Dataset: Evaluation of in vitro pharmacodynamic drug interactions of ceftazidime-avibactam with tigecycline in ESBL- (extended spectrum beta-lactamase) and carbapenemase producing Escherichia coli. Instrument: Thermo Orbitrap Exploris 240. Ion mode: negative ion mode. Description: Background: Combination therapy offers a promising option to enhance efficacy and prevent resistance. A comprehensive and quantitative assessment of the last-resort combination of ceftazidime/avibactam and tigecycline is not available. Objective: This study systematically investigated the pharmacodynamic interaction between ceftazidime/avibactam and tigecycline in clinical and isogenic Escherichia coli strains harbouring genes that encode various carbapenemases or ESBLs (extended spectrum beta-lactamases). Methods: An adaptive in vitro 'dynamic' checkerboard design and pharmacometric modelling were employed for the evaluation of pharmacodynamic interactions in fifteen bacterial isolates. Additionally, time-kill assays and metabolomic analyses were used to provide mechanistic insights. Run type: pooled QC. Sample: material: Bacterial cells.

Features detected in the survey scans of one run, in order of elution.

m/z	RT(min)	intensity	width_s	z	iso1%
311.9017	1.35	1.2e5	11	-	-
193.0231	1.35	8.7e4	16	-	-
90.0098	1.36	5.2e5	5	-	-
252.1004	1.36	2.2e5	6	-	-
173.0835	1.36	1.7e5	8	-	-
219.1027	1.36	1.5e5	6	-	-
239.1051	1.36	1.5e5	15	-	-
241.0842	1.36	1.2e5	8	-	-
266.1160	1.36	1.1e5	8	-	-
223.0738	1.36	1.0e5	15	-	-
228.0891	1.36	9.6e4	6	-	-
162.0674	1.36	9.2e4	8	-	-
229.0843	1.36	8.9e4	8	-	-
253.1207	1.36	8.3e4	5	-	-
680.4705	1.36	7.7e4	16	-	-
305.2156	1.38	7.1e5	13	-	-
239.0957	1.38	2.0e5	4	-	-
227.1051	1.38	1.3e5	17	-	-
264.1004	1.38	1.0e5	6	-	-
169.0521	1.38	1.0e5	9	-	-
243.1000	1.38	8.3e4	11	-	-
191.0940	1.38	8.1e4	6	-	-
690.5062	1.39	3.5e5	8	-	-
225.1108	1.39	2.1e5	4	-	-
699.9797	1.39	1.8e5	15	-	-
299.2590	1.39	1.7e5	11	-	-
349.1693	1.39	1.5e5	3	-	-
328.1835	1.39	1.0e5	8	-	-
115.0150	1.39	9.7e4	5	-	-
61.9893	1.39	8.7e4	4	-	-
183.0109	1.39	8.0e4	9	-	-
61.0183	1.40	1.8e6	2	-	-
155.1078	1.40	3.8e5	5	-	-
352.2133	1.40	3.2e5	37	-	-
674.4750	1.40	1.6e5	4	-	-
240.1004	1.40	1.4e5	7	-	-
214.0735	1.40	8.8e4	7	-	-
397.3327	1.40	8.1e4	15	-	-
238.0847	1.40	7.6e4	6	-	-
278.1159	1.40	7.4e4	11	-	-
